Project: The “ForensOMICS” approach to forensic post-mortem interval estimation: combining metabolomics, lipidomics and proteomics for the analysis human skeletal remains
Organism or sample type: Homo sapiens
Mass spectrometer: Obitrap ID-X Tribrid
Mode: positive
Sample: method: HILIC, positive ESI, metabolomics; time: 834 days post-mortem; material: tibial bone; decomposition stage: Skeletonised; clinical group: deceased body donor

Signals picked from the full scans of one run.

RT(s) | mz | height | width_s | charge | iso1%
450 | 553.7232 | 5.7e4 | 11 | - | -
450 | 524.3723 | 5.7e4 | 4 | - | -
450 | 261.1435 | 5.6e4 | 2 | - | -
450 | 554.2915 | 5.4e4 | 8 | - | -
450 | 103.0862 | 5.2e4 | 7 | - | -
451 | 202.1291 | 8.8e4 | 4 | - | -
452 | 491.2231 | 5.4e4 | 7 | - | -
452 | 274.1500 | 2.2e5 | 5 | 1 | 11
455 | 713.3118 | 1.3e5 | 4 | 1 | 44
455 | 354.1763 | 7.1e4 | 5 | - | -
455 | 554.0561 | 6.3e4 | 4 | - | -
455 | 244.1758 | 9.9e4 | 5 | - | -
456 | 285.1910 | 3.1e5 | 4 | 1 | 15
456 | 115.0858 | 1.7e5 | 2 | - | -
456 | 822.0688 | 7.3e4 | 4 | - | -
457 | 363.2131 | 3.3e5 | 3 | - | -
457 | 164.1274 | 1.9e5 | 4 | - | -
457 | 117.1381 | 1.5e5 | 6 | - | -
457 | 198.1229 | 1.3e5 | 3 | - | -
457 | 196.1185 | 1.2e5 | 4 | - | -
457 | 621.3906 | 1.1e5 | 23 | 1 | 22
457 | 154.0969 | 8.1e4 | 5 | - | -
457 | 596.7102 | 8.1e4 | 5 | - | -
457 | 495.2551 | 7.7e4 | 5 | - | -
457 | 240.1796 | 7.4e4 | 4 | - | -
457 | 127.0861 | 7.3e4 | 8 | - | -
457 | 355.2331 | 7.2e4 | 3 | - | -
457 | 371.2270 | 6.6e4 | 4 | - | -
457 | 469.2392 | 6.0e4 | 11 | - | -
457 | 311.1703 | 5.8e4 | 5 | - | -
457 | 298.1850 | 5.2e4 | 4 | - | -
457 | 140.0813 | 7.6e4 | 5 | - | -
457 | 174.0380 | 7.6e4 | 5 | - | -
458 | 145.1330 | 1.3e5 | 6 | - | -
460 | 155.0922 | 3.1e5 | 5 | - | -
461 | 244.1395 | 8.9e4 | 13 | - | -
461 | 242.1602 | 6.5e4 | 3 | - | -
461 | 336.1905 | 5.2e4 | 3 | - | -
461 | 284.1705 | 1.3e5 | 4 | - | -
461 | 270.1914 | 8.6e4 | 5 | - | -
462 | 367.1605 | 2.0e5 | 5 | 1 | 22
462 | 296.1230 | 1.4e5 | 4 | - | -
462 | 442.2398 | 9.8e4 | 5 | - | -
462 | 329.2283 | 9.5e4 | 5 | - | -
462 | 295.1390 | 9.1e4 | 5 | - | -
462 | 541.2716 | 6.8e4 | 5 | - | -
462 | 498.2178 | 6.5e4 | 4 | - | -
462 | 429.2444 | 2.4e5 | 5 | 1 | 19
463 | 129.1017 | 1.2e5 | 6 | - | -
463 | 244.1759 | 6.7e4 | 5 | - | -
464 | 315.2128 | 1.2e5 | 5 | - | -
465 | 118.0857 | 3.1e5 | 42 | - | -
465 | 328.2319 | 1.4e5 | 4 | - | -
465 | 382.2444 | 1.2e5 | 3 | - | -
465 | 173.4595 | 1.1e5 | 6 | - | -
465 | 284.2059 | 1.0e5 | 4 | - | -
465 | 273.1911 | 8.2e4 | 3 | - | -
465 | 460.3108 | 8.1e4 | 5 | - | -
465 | 592.4176 | 8.1e4 | 4 | - | -
465 | 540.2761 | 7.4e4 | 7 | - | -
465 | 611.3856 | 7.0e4 | 5 | - | -
465 | 721.5047 | 7.0e4 | 6 | 1 | 62
465 | 841.5208 | 6.4e4 | 6 | - | -
465 | 638.3238 | 5.4e4 | 4 | - | -
465 | 153.1016 | 5.4e4 | 4 | - | -
465 | 554.0575 | 5.2e4 | 7 | - | -
465 | 328.1604 | 1.0e5 | 5 | - | -
465 | 214.1179 | 6.0e4 | 4 | - | -
468 | 285.1912 | 1.0e5 | 5 | - | -
468 | 177.1016 | 6.4e4 | 5 | - | -
469 | 131.1174 | 1.5e5 | 5 | - | -
469 | 430.2646 | 8.2e4 | 5 | - | -
469 | 596.3760 | 6.2e4 | 6 | - | -
470 | 141.9580 | 9.4e4 | 6 | - | -
470 | 173.4621 | 8.5e4 | 5 | - | -
471 | 288.1908 | 8.7e4 | 4 | - | -
471 | 611.3126 | 7.3e4 | 6 | 1 | 36
472 | 383.1919 | 1.0e5 | 6 | - | -
472 | 143.1173 | 8.9e4 | 4 | - | -
472 | 216.1698 | 6.1e4 | 5 | - | -
472 | 258.1802 | 2.0e5 | 5 | - | -
472 | 230.1603 | 1.5e5 | 5 | - | -
472 | 345.1872 | 1.2e5 | 5 | - | -
472 | 271.1755 | 1.2e5 | 4 | - | -
472 | 355.2331 | 5.3e4 | 8 | - | -
473 | 246.1439 | 5.4e4 | 4 | - | -
473 | 240.1334 | 2.8e5 | 5 | 1 | 11
473 | 300.1543 | 1.7e5 | 5 | - | -
473 | 296.1230 | 6.7e4 | 6 | - | -
474 | 313.1495 | 2.5e5 | 6 | 1 | 14
475 | 200.1387 | 1.6e5 | 5 | - | -
475 | 335.1314 | 6.2e4 | 6 | - | -
475 | 286.1499 | 7.1e4 | 3 | - | -
475 | 315.2129 | 6.4e4 | 5 | - | -
476 | 147.0759 | 8.6e4 | 3 | - | -
476 | 283.0490 | 5.7e4 | 4 | - | -
476 | 336.0521 | 5.6e4 | 3 | - | -
476 | 338.0491 | 1.2e5 | 3 | - | -
476 | 713.0647 | 9.9e4 | 3 | - | -
476 | 340.0465 | 9.5e4 | 3 | - | -
476 | 715.0618 | 8.7e4 | 3 | - | -
476 | 711.0677 | 8.1e4 | 3 | - | -
476 | 336.1907 | 7.1e4 | 5 | - | -
476 | 287.0431 | 5.2e4 | 3 | - | -
477 | 285.0460 | 9.2e4 | 3 | - | -
477 | 131.0810 | 6.9e4 | 5 | - | -
477 | 287.1340 | 6.3e4 | 5 | - | -
478 | 142.0970 | 1.3e5 | 5 | - | -
478 | 160.1205 | 1.1e5 | 4 | - | -
478 | 100.0753 | 1.1e5 | 5 | - | -
478 | 315.1652 | 6.3e4 | 5 | - | -
478 | 256.1758 | 6.3e4 | 5 | - | -
479 | 285.1911 | 8.5e4 | 4 | - | -
480 | 228.1699 | 9.3e4 | 5 | - | -
480 | 300.1655 | 6.9e4 | 4 | - | -
480 | 399.1979 | 6.3e4 | 4 | - | -
481 | 229.1538 | 1.0e5 | 5 | - | -
482 | 118.0857 | 3.4e5 | 9 | 1 | 6
482 | 196.1186 | 2.3e5 | 6 | - | -
482 | 129.1017 | 1.9e5 | 4 | - | -
482 | 229.1651 | 7.3e4 | 4 | - | -
482 | 143.1173 | 7.1e4 | 6 | - | -
483 | 140.0813 | 2.4e5 | 5 | - | -
483 | 123.0548 | 2.0e5 | 5 | - | -
483 | 251.9917 | 5.9e4 | 4 | - | -
483 | 295.9554 | 5.6e4 | 3 | - | -
483 | 259.1755 | 5.2e4 | 5 | - | -
483 | 281.1575 | 7.3e4 | 4 | - | -
484 | 269.1711 | 9.0e4 | 6 | - | -
484 | 570.2867 | 6.6e4 | 5 | 1 | 35
484 | 159.1122 | 6.5e4 | 4 | - | -
484 | 297.1313 | 1.2e5 | 3 | - | -
484 | 696.3650 | 5.9e4 | 5 | - | -
484 | 468.2803 | 5.8e4 | 5 | - | -
484 | 153.0652 | 5.1e4 | 4 | - | -
485 | 309.1312 | 2.1e5 | 3 | - | -
485 | 271.1754 | 2.0e5 | 4 | 1 | 10
485 | 141.9580 | 1.9e5 | 2 | - | -
485 | 394.1845 | 1.1e5 | 3 | - | -
485 | 355.1369 | 8.5e4 | 2 | - | -
485 | 182.9844 | 8.4e4 | 4 | - | -
485 | 331.1156 | 8.4e4 | 3 | - | -
485 | 491.2370 | 6.1e4 | 2 | - | -
485 | 448.1583 | 5.4e4 | 5 | - | -
486 | 365.1568 | 2.0e5 | 8 | - | -
486 | 453.2088 | 1.8e5 | 9 | 1 | 24
486 | 409.1828 | 1.8e5 | 9 | 1 | 18
486 | 321.1301 | 1.5e5 | 8 | - | -
486 | 585.2869 | 8.8e4 | 8 | - | -
486 | 410.2026 | 8.1e4 | 5 | - | -
486 | 735.9831 | 8.0e4 | 2 | - | -
486 | 330.2124 | 7.7e4 | 4 | - | -
486 | 713.9704 | 6.4e4 | 5 | 1 | 37
486 | 680.4087 | 6.2e4 | 8 | - | -
486 | 757.9958 | 5.8e4 | 9 | 2 | 83
486 | 724.9367 | 5.7e4 | 8 | - | -
486 | 768.4605 | 5.3e4 | 9 | - | -
486 | 384.1873 | 9.5e4 | 6 | - | -
486 | 625.9182 | 5.9e4 | 9 | - | -
486 | 673.3385 | 5.9e4 | 8 | - | -
486 | 201.1226 | 5.2e4 | 5 | - | -
487 | 458.7690 | 2.2e5 | 4 | - | -
487 | 526.7558 | 1.7e5 | 5 | - | -
487 | 313.8513 | 1.5e5 | 8 | - | -
487 | 442.7951 | 1.2e5 | 5 | - | -
487 | 208.8832 | 1.1e5 | 5 | - | -
487 | 626.6906 | 7.8e4 | 4 | - | -
487 | 694.6784 | 7.3e4 | 5 | - | -
487 | 528.7542 | 7.2e4 | 5 | - | -
487 | 397.8131 | 7.1e4 | 5 | - | -
487 | 778.6390 | 5.7e4 | 4 | - | -
487 | 276.8705 | 5.4e4 | 8 | - | -
487 | 612.7151 | 5.3e4 | 4 | - | -
488 | 542.7297 | 2.7e5 | 4 | - | -
488 | 146.1048 | 1.4e5 | 5 | - | -
488 | 544.7281 | 1.3e5 | 4 | - | -
488 | 120.0802 | 1.2e5 | 8 | - | -
488 | 610.7167 | 1.1e5 | 4 | - | -
488 | 460.7672 | 1.0e5 | 4 | - | -
488 | 158.1169 | 9.6e4 | 5 | - | -
488 | 794.6130 | 6.2e4 | 3 | - | -
488 | 124.9221 | 6.1e4 | 6 | - | -
488 | 710.6519 | 6.1e4 | 4 | - | -
488 | 444.7934 | 5.7e4 | 5 | - | -
488 | 422.1429 | 5.6e4 | 5 | - | -
488 | 581.8919 | 5.5e4 | 7 | - | -
488 | 864.5985 | 5.1e4 | 3 | - | -
488 | 166.0856 | 1.8e5 | 8 | - | -
488 | 497.2347 | 1.5e5 | 9 | - | -
488 | 541.2605 | 1.5e5 | 9 | - | -
488 | 233.0777 | 8.8e4 | 7 | - | -
488 | 212.0789 | 8.7e4 | 4 | - | -
488 | 647.9311 | 8.5e4 | 7 | - | -
488 | 702.4214 | 8.4e4 | 8 | 2 | 81
488 | 277.1038 | 8.4e4 | 8 | - | -
488 | 262.1864 | 7.5e4 | 5 | - | -
488 | 746.4484 | 7.1e4 | 8 | 2 | 76
488 | 768.9628 | 7.0e4 | 6 | - | -
488 | 669.9441 | 6.4e4 | 9 | 2 | 69
488 | 636.3824 | 6.3e4 | 9 | 2 | 56
488 | 371.2280 | 6.3e4 | 9 | - | -
488 | 126.0657 | 6.1e4 | 6 | - | -
488 | 691.9572 | 5.9e4 | 8 | 1 | 45
488 | 603.9050 | 5.7e4 | 9 | 2 | 73
488 | 658.8976 | 5.4e4 | 6 | - | -
489 | 274.8723 | 2.9e5 | 7 | - | -
489 | 714.4721 | 5.4e4 | 8 | - | -
490 | 268.1049 | 9.3e4 | 3 | - | -
490 | 358.8339 | 9.2e4 | 6 | - | -
490 | 190.9112 | 8.8e4 | 8 | - | -
490 | 510.7820 | 8.8e4 | 6 | - | -
490 | 426.8211 | 5.4e4 | 8 | - | -
491 | 307.1156 | 1.0e5 | 3 | - | -
491 | 368.1690 | 9.3e4 | 4 | - | -
491 | 258.8985 | 7.8e4 | 5 | - | -
491 | 356.2284 | 7.5e4 | 6 | - | -
491 | 629.3123 | 7.5e4 | 9 | - | -
491 | 337.1624 | 7.2e4 | 3 | - | -
491 | 491.2368 | 7.1e4 | 3 | - | -
491 | 112.8952 | 7.1e4 | 9 | - | -
491 | 264.8435 | 6.8e4 | 4 | - | -
491 | 736.4851 | 6.7e4 | 9 | 2 | 57
491 | 708.3618 | 5.9e4 | 3 | - | -
491 | 455.2240 | 5.8e4 | 6 | - | -
491 | 453.2811 | 5.6e4 | 5 | 2 | 37
491 | 495.2549 | 5.2e4 | 5 | - | -
492 | 126.0544 | 3.0e5 | 23 | - | -
492 | 173.4593 | 7.8e4 | 6 | - | -
492 | 297.1314 | 6.5e4 | 5 | - | -
492 | 539.3824 | 5.2e4 | 7 | - | -
493 | 364.1971 | 1.0e5 | 5 | - | -
493 | 264.1310 | 6.4e4 | 4 | - | -
494 | 247.1280 | 2.9e5 | 4 | 1 | 9
494 | 327.1765 | 1.2e5 | 4 | - | -
494 | 368.2288 | 5.8e4 | 4 | - | -
495 | 230.1604 | 1.8e5 | 5 | - | -
495 | 410.2028 | 1.8e5 | 5 | 1 | 17
495 | 303.8828 | 7.8e4 | 7 | - | -
495 | 414.1977 | 5.7e4 | 5 | - | -
495 | 328.1605 | 5.5e4 | 6 | - | -
495 | 146.0919 | 5.3e4 | 5 | - | -
496 | 481.2395 | 1.6e5 | 6 | 1 | 26
497 | 410.2505 | 7.4e4 | 4 | - | -
498 | 313.1973 | 2.6e5 | 4 | 1 | 12
498 | 212.1386 | 1.9e5 | 7 | - | -
498 | 352.1969 | 9.2e4 | 5 | - | -
498 | 250.1640 | 6.8e4 | 4 | - | -
498 | 141.1017 | 6.1e4 | 5 | - | -
498 | 335.1702 | 5.3e4 | 5 | - | -
498 | 169.0966 | 1.4e5 | 4 | - | -
498 | 208.1049 | 1.0e5 | 4 | - | -
499 | 286.1751 | 2.8e5 | 5 | 1 | 15
499 | 114.0909 | 2.6e5 | 4 | - | -
499 | 301.1971 | 1.3e5 | 5 | - | -
499 | 141.0765 | 1.0e5 | 4 | - | -
500 | 173.4597 | 7.8e4 | 6 | - | -
500 | 220.9337 | 5.7e4 | 4 | - | -
501 | 166.0832 | 3.5e5 | 5 | - | -
501 | 388.2537 | 3.0e5 | 13 | 1 | 11
501 | 216.1334 | 2.8e5 | 4 | - | -
501 | 476.3054 | 2.8e5 | 14 | - | -
501 | 726.0202 | 2.6e5 | 9 | - | -
501 | 520.3313 | 2.0e5 | 11 | - | -
501 | 645.4640 | 1.9e5 | 3 | - | -
501 | 242.1603 | 1.9e5 | 4 | - | -
501 | 564.3574 | 1.8e5 | 14 | 1 | 31
501 | 623.4507 | 1.7e5 | 12 | - | -
501 | 406.2188 | 1.7e5 | 4 | - | -
501 | 667.9787 | 1.6e5 | 3 | 2 | 56
501 | 748.5351 | 1.5e5 | 2 | - | -
501 | 791.5575 | 1.3e5 | 38 | 2 | 152
501 | 535.3988 | 1.3e5 | 14 | - | -
501 | 682.4956 | 1.2e5 | 17 | - | -
501 | 689.9917 | 1.2e5 | 10 | - | -
501 | 328.2318 | 1.1e5 | 2 | - | -
501 | 734.0180 | 1.1e5 | 13 | - | -
501 | 778.0437 | 1.1e5 | 2 | - | -
501 | 652.4094 | 1.1e5 | 3 | 1 | 31
501 | 860.6642 | 1.0e5 | 8 | - | -
501 | 416.2846 | 1.0e5 | 3 | - | -
501 | 534.0504 | 9.7e4 | 4 | - | -
501 | 372.2588 | 9.6e4 | 10 | - | -
501 | 756.0305 | 9.5e4 | 9 | 2 | 60
501 | 904.6907 | 9.5e4 | 15 | - | -
501 | 426.1976 | 9.2e4 | 4 | - | -
501 | 797.9983 | 8.8e4 | 4 | - | -
501 | 552.3502 | 8.4e4 | 4 | - | -
501 | 665.9196 | 8.4e4 | 5 | - | -
501 | 992.7430 | 8.3e4 | 7 | - | -
501 | 284.2058 | 8.0e4 | 10 | - | -
501 | 522.9995 | 7.8e4 | 3 | 3 | 85
501 | 731.4569 | 7.7e4 | 10 | 2 | 85
501 | 460.3107 | 7.6e4 | 8 | - | -
501 | 640.5330 | 7.3e4 | 4 | - | -
501 | 744.5805 | 7.3e4 | 3 | - | -
501 | 462.2337 | 7.1e4 | 4 | - | -
501 | 592.4175 | 7.0e4 | 4 | 3 | 68
501 | 143.6129 | 6.7e4 | 5 | - | -
501 | 821.5668 | 6.7e4 | 3 | - | -
501 | 775.4826 | 6.6e4 | 11 | 2 | 101
501 | 504.3362 | 6.5e4 | 4 | - | -
501 | 740.4619 | 6.5e4 | 10 | - | -
501 | 622.1029 | 6.2e4 | 4 | - | -
501 | 238.1153 | 6.1e4 | 4 | - | -
501 | 349.1826 | 6.0e4 | 4 | - | -
501 | 749.0351 | 5.8e4 | 7 | - | -
501 | 578.0769 | 5.8e4 | 8 | - | -
501 | 437.2348 | 5.7e4 | 6 | - | -
501 | 311.1702 | 5.6e4 | 4 | - | -
501 | 305.1561 | 5.5e4 | 4 | - | -
501 | 712.5063 | 5.4e4 | 6 | - | -
501 | 800.0565 | 5.3e4 | 8 | - | -
501 | 464.2984 | 5.2e4 | 10 | - | -
501 | 202.1542 | 3.1e5 | 5 | - | -
501 | 571.3434 | 2.0e5 | 3 | 1 | 47
501 | 254.1601 | 1.7e5 | 4 | - | -
502 | 143.6155 | 1.3e5 | 2 | - | -
502 | 144.5897 | 1.2e5 | 4 | - | -
502 | 287.1955 | 1.8e5 | 5 | - | -
502 | 301.1860 | 9.6e4 | 5 | - | -
502 | 342.2125 | 8.9e4 | 5 | - | -
502 | 368.2287 | 8.9e4 | 6 | - | -
504 | 216.1447 | 1.6e5 | 11 | - | -
505 | 261.1799 | 2.1e5 | 3 | - | -
505 | 117.7234 | 1.2e5 | 4 | - | -
505 | 427.2652 | 6.1e4 | 7 | - | -
505 | 119.0827 | 3.2e5 | 5 | - | -
505 | 593.9419 | 3.1e5 | 2 | - | -
505 | 659.9815 | 3.1e5 | 14 | 2 | 49
505 | 117.7251 | 2.7e5 | 5 | - | -
505 | 118.4480 | 2.6e5 | 4 | - | -
505 | 271.1755 | 2.5e5 | 5 | 1 | 16
505 | 283.1618 | 2.2e5 | 3 | - | -
505 | 733.5161 | 2.1e5 | 3 | - | -
505 | 333.2231 | 1.4e5 | 2 | - | -
505 | 608.3837 | 1.4e5 | 14 | - | -
505 | 286.1750 | 1.4e5 | 2 | - | -
505 | 712.0049 | 1.3e5 | 16 | - | -
505 | 156.0415 | 1.2e5 | 5 | - | -
505 | 726.5214 | 1.1e5 | 4 | - | -
505 | 753.4699 | 1.1e5 | 5 | - | -
505 | 835.5841 | 1.0e5 | 5 | - | -
505 | 293.1573 | 1.0e5 | 3 | - | -
505 | 696.4369 | 1.0e5 | 3 | - | -
505 | 552.6850 | 9.4e4 | 3 | - | -
505 | 772.6126 | 9.2e4 | 9 | - | -
505 | 621.3912 | 9.1e4 | 14 | - | -
505 | 410.2374 | 8.9e4 | 5 | - | -
505 | 572.4306 | 8.6e4 | 4 | - | -
505 | 643.4045 | 8.5e4 | 12 | - | -
505 | 118.4505 | 8.0e4 | 5 | - | -
505 | 483.3753 | 7.3e4 | 6 | - | -
505 | 687.9326 | 7.2e4 | 5 | - | -
505 | 486.2657 | 7.2e4 | 3 | - | -
505 | 696.3667 | 7.1e4 | 3 | - | -
505 | 433.2827 | 7.0e4 | 5 | - | -
505 | 567.0261 | 6.8e4 | 3 | - | -
505 | 528.4054 | 6.7e4 | 3 | - | -
505 | 731.4567 | 6.3e4 | 12 | - | -
505 | 668.3350 | 6.0e4 | 6 | - | -
505 | 384.2350 | 6.0e4 | 3 | - | -
505 | 301.1610 | 5.5e4 | 6 | - | -
505 | 526.4296 | 5.3e4 | 6 | - | -
506 | 226.1542 | 2.2e5 | 5 | - | -
506 | 463.1903 | 1.5e5 | 3 | - | -
506 | 173.4603 | 1.5e5 | 3 | - | -
506 | 401.2611 | 5.7e4 | 17 | - | -
506 | 263.0076 | 5.8e4 | 4 | - | -
507 | 130.0857 | 1.4e5 | 5 | - | -
507 | 118.0715 | 1.8e5 | 3 | - | -
507 | 317.1921 | 8.9e4 | 3 | - | -
507 | 372.2350 | 8.8e4 | 4 | - | -
508 | 176.1387 | 1.6e5 | 6 | - | -
509 | 200.1135 | 3.1e5 | 4 | - | -
509 | 354.2129 | 2.6e5 | 5 | 1 | 18
509 | 769.5446 | 2.3e5 | 9 | 1 | 27
509 | 593.4404 | 2.2e5 | 21 | 1 | 39
509 | 601.4378 | 1.6e5 | 34 | - | -
509 | 813.5709 | 1.3e5 | 8 | 1 | 37
509 | 836.0850 | 1.1e5 | 8 | - | -
509 | 398.2391 | 8.8e4 | 4 | - | -
509 | 328.2320 | 7.8e4 | 9 | - | -
509 | 376.1951 | 7.3e4 | 4 | - | -
509 | 372.2232 | 7.0e4 | 6 | - | -
509 | 437.2348 | 6.9e4 | 2 | - | -
509 | 428.2130 | 6.6e4 | 3 | - | -
509 | 226.1291 | 6.6e4 | 3 | - | -
509 | 665.9194 | 6.5e4 | 11 | - | -
509 | 563.0674 | 6.4e4 | 3 | - | -
509 | 740.4622 | 6.0e4 | 4 | - | -
509 | 511.3252 | 6.0e4 | 6 | - | -
509 | 555.3516 | 5.8e4 | 4 | 2 | 60
509 | 905.6932 | 5.4e4 | 3 | - | -
509 | 303.1475 | 5.4e4 | 3 | - | -
509 | 993.7475 | 5.3e4 | 3 | - | -
509 | 753.9717 | 5.2e4 | 3 | - | -
509 | 580.4278 | 5.1e4 | 3 | - | -
510 | 337.1860 | 2.8e5 | 6 | 1 | 21
510 | 301.1861 | 6.3e4 | 4 | - | -
510 | 799.5552 | 6.2e4 | 9 | - | -
